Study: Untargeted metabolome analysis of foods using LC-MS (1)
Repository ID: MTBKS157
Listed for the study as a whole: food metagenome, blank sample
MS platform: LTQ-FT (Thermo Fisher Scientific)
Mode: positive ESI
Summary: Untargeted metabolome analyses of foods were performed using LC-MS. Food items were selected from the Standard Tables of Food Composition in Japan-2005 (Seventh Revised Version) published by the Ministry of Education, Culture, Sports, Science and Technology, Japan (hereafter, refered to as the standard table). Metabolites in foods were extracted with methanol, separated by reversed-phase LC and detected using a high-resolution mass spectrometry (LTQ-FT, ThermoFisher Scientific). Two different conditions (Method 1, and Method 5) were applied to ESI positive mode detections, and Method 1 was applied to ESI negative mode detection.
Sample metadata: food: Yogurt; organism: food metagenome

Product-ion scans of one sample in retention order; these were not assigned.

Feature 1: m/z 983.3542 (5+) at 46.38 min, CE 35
1828.9445 ... 61; 1908.0365 ... 162; 1922.3665 ... 52; 1927.1058 ... 175; 1928.0677 ... 133; 1935.4220 ... 90; 1947.0245 ... 66; 1951.1501 ... 335; 1953.0250 ... 347; 1960.3260 ... 94; 1963.2899 ... 83; 1964.0177 ... 63; 1968.1827 ... 47; 1969.5106 ... 106; 1970.8337 ... 67; 1973.2706 ... 374; 1976.7639 ... 73; 1978.0233 ... 139; 1979.4698 ... 49; 1980.7474 ... 61; 1981.5287 ... 98; 1982.1808 ... 105; 1983.1879 ... 100; 1986.4895 ... 97; 1990.3645 ... 87; 1991.9218 ... 77; 1996.2804 ... 999; 1999.1003 ... 47

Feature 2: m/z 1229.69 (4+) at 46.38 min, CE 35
898.6832 ... 61; 1066.2626 ... 94; 1094.8259 ... 111; 1108.6943 ... 86; 1109.3689 ... 98; 1119.1737 ... 52; 1152.0396 ... 999; 1171.8356 ... 224; 1200.0404 ... 298; 1217.4492 ... 79; 1255.0742 ... 382; 1274.1035 ... 441; 1339.5570 ... 358; 1391.5715 ... 391; 1410.5470 ... 91; 1461.0022 ... 111; 1461.9406 ... 60; 1491.5183 ... 101; 1492.1443 ... 504; 1562.0272 ... 96; 1726.9515 ... 48; 1727.6575 ... 114; 1889.5104 ... 46; 1935.2611 ... 49; 1960.0453 ... 74; 1973.3718 ... 642; 1982.6287 ... 92; 1994.3068 ... 51

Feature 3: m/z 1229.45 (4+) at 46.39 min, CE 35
1066.2218 ... 108; 1094.7642 ... 159; 1108.9518 ... 167; 1151.8577 ... 999; 1171.5870 ... 390; 1199.9136 ... 376; 1254.9575 ... 431; 1273.9680 ... 555; 1339.3103 ... 481; 1391.3794 ... 537; 1410.4086 ... 96; 1460.9540 ... 167; 1491.7192 ... 592; 1561.8508 ... 104; 1727.2469 ... 164; 1868.8866 ... 97; 1902.6891 ... 151; 1910.7457 ... 160; 1933.8341 ... 116; 1935.0341 ... 100; 1962.3572 ... 145; 1972.3585 ... 536; 1974.3666 ... 196; 1976.2584 ... 125; 1979.5281 ... 324; 1990.6136 ... 203; 1997.6053 ... 127; 1999.7491 ... 237

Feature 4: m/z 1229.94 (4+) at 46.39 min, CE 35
1066.3358 ... 79; 1094.7719 ... 96; 1109.1394 ... 215; 1152.1183 ... 999; 1171.5864 ... 80; 1172.2007 ... 141; 1200.3342 ... 249; 1217.4250 ... 105; 1255.0164 ... 232; 1255.6841 ... 219; 1274.3438 ... 484; 1339.0188 ... 79; 1339.7810 ... 354; 1391.6030 ... 350; 1460.9327 ... 135; 1461.8475 ... 74; 1491.8107 ... 367; 1492.4734 ... 346; 1562.2448 ... 143; 1727.3694 ... 90; 1957.0719 ... 128; 1975.9164 ... 128; 1979.2684 ... 385; 1980.9364 ... 137; 1982.5291 ... 142; 1985.9066 ... 130; 1991.0657 ... 131; 1997.5616 ... 76

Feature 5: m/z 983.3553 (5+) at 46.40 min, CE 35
1840.8727 ... 188; 1876.4662 ... 339; 1887.1393 ... 234; 1893.3939 ... 406; 1896.2926 ... 270; 1897.8416 ... 160; 1917.0604 ... 284; 1925.7430 ... 265; 1930.8416 ... 222; 1932.6949 ... 850; 1949.8010 ... 590; 1952.3292 ... 161; 1954.6013 ... 421; 1957.1698 ... 249; 1966.4958 ... 652; 1967.6327 ... 664; 1968.9480 ... 904; 1976.8344 ... 162; 1977.6578 ... 189; 1978.6151 ... 813; 1982.1428 ... 511; 1984.6428 ... 402; 1985.7063 ... 271; 1987.2499 ... 431; 1988.9579 ... 817; 1991.4788 ... 543; 1993.3586 ... 999; 1995.1217 ... 517

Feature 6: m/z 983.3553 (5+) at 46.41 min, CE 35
731.1244 ... 139; 864.4426 ... 447; 898.6543 ... 110; 913.4600 ... 112; 937.7130 ... 349; 941.7352 ... 547; 955.5474 ... 172; 956.1698 ... 503; 960.3416 ... 886; 1005.0110 ... 246; 1011.9221 ... 215; 1012.6000 ... 145; 1044.1119 ... 999; 1058.3665 ... 148; 1066.5354 ... 240; 1094.7910 ... 151; 1109.0437 ... 274; 1119.4209 ... 732; 1152.0123 ... 884; 1152.7808 ... 253; 1171.9172 ... 626; 1217.1311 ... 141; 1217.7388 ... 282; 1255.2710 ... 365; 1274.3438 ... 261; 1970.6637 ... 195; 1974.8469 ... 151; 1986.3123 ... 274

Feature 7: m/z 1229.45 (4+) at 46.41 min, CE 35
898.5743 ... 58; 1094.8152 ... 88; 1108.8522 ... 189; 1151.8608 ... 999; 1171.5735 ... 231; 1199.8599 ... 254; 1217.2147 ... 87; 1254.8638 ... 309; 1255.4751 ... 84; 1273.9514 ... 488; 1338.8851 ... 70; 1339.4971 ... 329; 1391.3917 ... 489; 1392.2362 ... 58; 1410.4377 ... 107; 1460.8873 ... 214; 1462.1237 ... 62; 1491.7944 ... 593; 1561.9575 ... 70; 1727.4768 ... 163; 1901.1718 ... 67; 1910.4845 ... 60; 1913.9177 ... 85; 1965.7606 ... 136; 1976.9456 ... 288; 1991.2302 ... 106; 1992.6967 ... 88; 1999.6140 ... 178

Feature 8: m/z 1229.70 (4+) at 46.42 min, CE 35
898.7329 ... 54; 1066.2961 ... 84; 1094.8484 ... 136; 1108.9851 ... 197; 1151.4194 ... 81; 1152.0583 ... 999; 1171.7720 ... 192; 1199.9796 ... 199; 1255.0388 ... 502; 1264.9097 ... 51; 1274.1469 ... 508; 1339.0239 ... 63; 1339.6941 ... 283; 1391.0245 ... 61; 1391.6820 ... 431; 1410.3823 ... 62; 1460.9347 ... 136; 1461.9498 ... 80; 1491.9968 ... 701; 1561.6418 ... 71; 1562.4271 ... 77; 1727.3313 ... 160; 1728.1195 ... 65; 1963.6293 ... 71; 1974.8314 ... 50; 1975.7518 ... 111; 1979.4679 ... 141; 1985.9363 ... 65

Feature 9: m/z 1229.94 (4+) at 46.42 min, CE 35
731.2742 ... 60; 1012.0195 ... 71; 1066.4402 ... 74; 1094.7152 ... 89; 1108.8693 ... 165; 1151.4153 ... 66; 1152.1355 ... 999; 1171.9038 ... 266; 1200.1620 ... 300; 1217.2664 ... 111; 1254.8831 ... 206; 1255.6418 ... 233; 1273.7490 ... 181; 1274.3568 ... 353; 1339.0822 ... 101; 1339.7511 ... 253; 1391.3615 ... 237; 1392.0161 ... 273; 1460.9449 ... 156; 1492.1960 ... 712; 1561.9291 ... 109; 1727.3640 ... 176; 1931.0023 ... 237; 1935.8098 ... 65; 1972.7931 ... 72; 1982.2010 ... 106; 1985.0457 ... 68; 1992.1219 ... 72

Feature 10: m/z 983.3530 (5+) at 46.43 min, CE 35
1799.2224 ... 140; 1822.8821 ... 446; 1826.6731 ... 364; 1856.8207 ... 86; 1888.0851 ... 89; 1917.0443 ... 91; 1930.9525 ... 234; 1931.8372 ... 153; 1944.1775 ... 999; 1945.5540 ... 95; 1946.2073 ... 162; 1948.4230 ... 86; 1952.9905 ... 195; 1957.7635 ... 164; 1961.9797 ... 691; 1964.0695 ... 108; 1964.6975 ... 280; 1969.3639 ... 128; 1971.7572 ... 322; 1978.1044 ... 307; 1980.9967 ... 138; 1984.1995 ... 136; 1986.7145 ... 370; 1987.7384 ... 203; 1992.6251 ... 370; 1993.7701 ... 518; 1994.4811 ... 122; 1998.1652 ... 238

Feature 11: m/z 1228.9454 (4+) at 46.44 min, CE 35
898.6597 ... 91; 1011.9270 ... 60; 1066.1790 ... 77; 1094.7915 ... 97; 1108.8243 ... 150; 1151.8782 ... 999; 1171.6014 ... 172; 1199.8987 ... 311; 1217.0972 ... 53; 1254.9075 ... 325; 1264.7751 ... 47; 1273.9854 ... 372; 1339.3398 ... 409; 1391.4121 ... 426; 1410.3126 ... 96; 1460.9253 ... 175; 1461.9369 ... 55; 1491.7682 ... 592; 1561.8029 ... 75; 1662.6490 ... 54; 1727.1613 ... 181; 1910.0012 ... 48; 1920.5979 ... 72; 1933.8492 ... 87; 1938.7859 ... 58; 1955.3258 ... 52; 1986.4987 ... 72; 1998.6796 ... 51

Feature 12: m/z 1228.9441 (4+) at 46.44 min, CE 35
898.6711 ... 73; 1066.1357 ... 50; 1094.7827 ... 96; 1108.9490 ... 225; 1151.4347 ... 62; 1152.0626 ... 999; 1171.8191 ... 212; 1200.0436 ... 370; 1217.3486 ... 73; 1255.1453 ... 352; 1274.1466 ... 508; 1339.4688 ... 486; 1391.0757 ... 127; 1391.6863 ... 332; 1410.6235 ... 106; 1460.9410 ... 166; 1462.1273 ... 89; 1491.9243 ... 579; 1492.7296 ... 49; 1562.1102 ... 106; 1662.8716 ... 58; 1726.9708 ... 76; 1727.5760 ... 100; 1728.2035 ... 50; 1975.7377 ... 61; 1976.9093 ... 189; 1988.9901 ... 50; 1993.8435 ... 62
